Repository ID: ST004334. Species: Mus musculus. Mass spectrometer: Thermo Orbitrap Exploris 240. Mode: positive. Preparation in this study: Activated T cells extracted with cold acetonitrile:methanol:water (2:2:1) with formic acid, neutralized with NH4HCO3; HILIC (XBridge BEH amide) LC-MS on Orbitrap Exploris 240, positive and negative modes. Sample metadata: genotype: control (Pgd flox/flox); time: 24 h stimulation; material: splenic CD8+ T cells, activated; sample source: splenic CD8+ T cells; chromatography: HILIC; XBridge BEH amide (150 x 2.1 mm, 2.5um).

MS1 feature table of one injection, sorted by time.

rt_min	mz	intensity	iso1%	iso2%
12.64	273.106	5.2e4	-	-
12.64	426.146	4.3e4	-	-
12.64	295.088	3.7e4	-	-
12.67	247.140	3.6e5	10	-
12.67	164.029	3.0e5	5	-
12.67	244.094	1.5e5	-	-
12.67	227.660	1.3e5	-	-
12.67	195.117	5.6e4	-	-
12.69	132.086	1.9e5	-	-
12.69	190.144	6.4e4	-	-
12.69	307.087	4.1e4	-	-
12.69	254.999	3.7e4	-	-
12.72	132.082	6.4e5	-	-
12.72	245.149	1.7e5	13	-
12.72	132.089	1.3e5	-	-
12.72	253.000	6.8e4	-	-
12.72	186.058	4.6e4	-	-
12.74	188.035	2.3e5	-	-
12.74	236.006	1.1e5	-	-
12.74	248.006	6.5e4	-	-
12.74	295.099	6.0e4	-	-
12.74	304.175	5.5e4	-	-
12.74	285.117	5.1e4	-	-
12.74	165.965	4.4e4	-	-
12.74	218.108	3.9e4	-	-
12.74	204.009	3.8e4	-	-
12.76	133.074	5.5e5	-	-
12.76	154.059	5.4e5	4	-
12.76	170.033	2.3e5	-	-
12.76	136.048	1.7e5	-	-
12.76	176.041	9.8e4	-	-
12.76	235.025	6.8e4	-	-
12.76	285.128	5.7e4	-	-
12.76	298.956	5.0e4	-	-
12.76	307.099	4.7e4	-	-
12.76	786.164	4.1e4	-	-
12.76	158.154	3.9e4	-	-
12.79	175.108	6.8e5	-	-
12.79	196.064	6.9e4	-	-
12.79	163.968	5.5e4	-	-
12.81	178.086	3.7e5	9	-
12.81	188.103	1.3e5	-	-
12.81	324.184	8.5e4	-	-
12.81	213.063	8.3e4	-	-
12.81	186.149	4.7e4	-	-
12.81	300.169	4.2e4	-	-
12.84	197.090	4.0e5	7	-
12.84	176.029	1.7e5	-	-
12.84	204.098	1.2e5	-	-
12.84	317.069	8.0e4	-	-
12.84	216.022	4.6e4	-	-
12.86	305.157	1.1e5	-	-
12.86	305.069	7.8e4	-	-
12.86	173.092	7.4e4	-	-
12.86	128.954	4.7e4	-	-
12.86	329.069	4.7e4	-	-
12.89	217.105	3.9e5	-	-
12.89	388.254	2.9e5	-	-
12.89	174.160	1.3e5	-	-
12.89	263.038	6.3e4	-	-
12.89	216.084	5.4e4	-	-
12.91	406.071	3.7e5	13	8
12.91	276.144	3.7e5	12	-
12.91	189.087	2.3e5	-	-
12.91	158.118	1.8e5	9	-
12.91	666.132	7.8e4	-	-
12.91	310.168	6.4e4	-	-
12.91	269.026	4.5e4	-	-
12.91	450.035	4.1e4	-	-
12.91	250.941	4.0e4	-	-
12.91	252.090	3.7e4	-	-
12.93	428.053	8.7e4	-	-
12.93	332.033	7.9e4	-	-
12.93	200.996	6.0e4	-	-
12.93	320.033	5.9e4	-	-
12.93	309.092	4.4e4	-	-
12.93	355.068	4.1e4	-	-
12.95	183.074	6.0e5	5	-
12.95	178.993	5.7e5	4	-
12.95	122.081	2.1e5	-	-
12.95	163.110	1.4e5	-	-
12.95	287.110	1.2e5	-	-
12.95	199.048	1.2e5	-	-
12.95	190.118	1.1e5	-	-
12.95	157.975	7.9e4	-	-
12.95	120.065	7.4e4	-	-
12.95	194.967	7.2e4	-	-
12.95	294.173	7.1e4	-	-
12.95	334.996	7.0e4	-	-
12.95	356.978	6.1e4	-	-
12.95	186.087	5.1e4	-	-
12.95	200.975	4.5e4	-	-
12.95	290.160	3.9e4	-	-
12.97	328.057	1.6e5	-	-
12.97	227.659	1.2e5	-	-
12.97	223.045	7.4e4	-	-
12.97	395.195	4.8e4	-	-
12.97	148.114	4.5e4	-	-
12.97	248.113	4.0e4	-	-
12.97	204.159	3.7e4	-	-
12.99	166.053	5.0e5	-	-
12.99	376.993	1.9e5	-	-
12.99	333.086	1.5e5	-	-
12.99	170.117	1.4e5	-	-
12.99	304.060	1.4e5	-	-
12.99	162.120	1.2e5	-	-
12.99	326.041	8.8e4	-	-
12.99	506.278	7.6e4	-	-
12.99	333.006	7.5e4	-	-
12.99	392.193	6.5e4	-	-
12.99	164.092	6.3e4	-	-
12.99	389.257	5.0e4	-	-
12.99	382.200	4.5e4	-	-
12.99	344.031	3.9e4	-	-
12.99	169.097	3.7e4	-	-
13.02	192.024	1.7e5	-	-
13.02	288.065	1.2e5	-	-
13.02	349.007	4.3e4	-	-
13.04	144.102	5.3e5	5	-
13.04	502.064	3.0e5	-	-
13.04	350.015	2.0e5	10	-
13.04	504.061	1.5e5	-	-
13.04	454.110	1.3e5	22	-
13.04	501.080	1.0e5	-	-
13.04	506.059	1.0e5	-	-
13.04	338.093	7.5e4	-	-
13.04	649.118	6.0e4	-	-
13.06	170.042	2.1e5	-	-
13.06	301.205	2.0e5	-	-
13.06	147.081	1.5e5	-	-
13.06	317.095	9.4e4	-	-
13.06	275.135	8.9e4	-	-
13.06	147.071	8.8e4	-	-
13.06	503.079	7.5e4	-	-
13.06	279.012	6.2e4	-	-
13.06	308.091	5.1e4	-	-
13.06	480.114	4.3e4	-	-
13.06	505.077	4.1e4	-	-
13.08	351.033	3.1e5	10	35
13.08	264.001	2.8e5	9	42
13.08	295.113	1.7e5	15	-
13.08	294.129	1.4e5	-	-
13.08	350.049	1.4e5	-	-
13.08	268.995	1.2e5	-	-
13.08	149.057	1.2e5	-	-
13.08	810.133	1.1e5	38	-
13.08	131.034	1.1e5	-	-
13.08	497.102	9.3e4	-	-
13.08	356.027	9.1e4	-	-
13.08	245.006	8.4e4	-	-
13.08	191.980	7.8e4	-	-
13.08	355.043	7.6e4	-	-
13.08	234.170	6.4e4	-	-
13.08	502.096	5.2e4	-	-
13.08	358.025	4.5e4	-	-
13.08	333.061	4.3e4	-	-
13.08	498.086	4.0e4	-	-
13.08	265.012	3.7e4	-	-
13.10	432.280	1.1e5	-	-
13.10	263.017	1.0e5	-	-
13.10	131.047	8.1e4	-	-
13.10	352.045	6.3e4	-	-
13.10	219.134	5.2e4	-	-
13.10	349.065	4.4e4	-	-
13.10	270.994	4.4e4	-	-
13.10	496.118	4.3e4	-	-
13.10	476.306	4.1e4	-	-
13.10	495.134	3.7e4	-	-
13.12	149.080	2.0e5	-	-
13.12	130.046	1.2e5	-	-
13.12	168.077	8.5e4	-	-
13.12	316.111	8.4e4	-	-
13.12	268.011	3.9e4	-	-
13.14	152.032	3.9e5	4	-
13.14	147.080	3.6e5	-	-
13.14	185.032	2.6e5	-	-
13.14	147.071	1.9e5	-	-
13.14	262.128	1.6e5	-	-
13.14	276.144	1.1e5	-	-
13.14	175.071	1.0e5	-	-
13.16	217.129	7.1e5	7	-
13.16	293.145	4.2e5	10	-
13.16	151.048	4.2e5	-	-
13.16	315.127	3.0e5	12	-
13.16	364.128	1.7e5	-	-
13.16	337.109	8.2e4	-	-
13.16	385.129	6.5e4	-	-
13.16	177.050	5.4e4	-	-
13.16	160.108	3.9e4	-	-
13.18	147.073	1.9e5	-	-
13.18	191.040	1.7e5	-	-
13.18	205.129	1.6e5	-	-
13.18	337.018	1.1e5	-	-
13.18	301.112	8.7e4	-	-
13.18	314.951	8.0e4	-	-
13.18	335.050	6.1e4	-	-
13.18	221.990	5.4e4	-	-
13.18	323.094	5.3e4	-	-
13.18	371.047	5.3e4	-	-
13.18	172.133	4.4e4	-	-
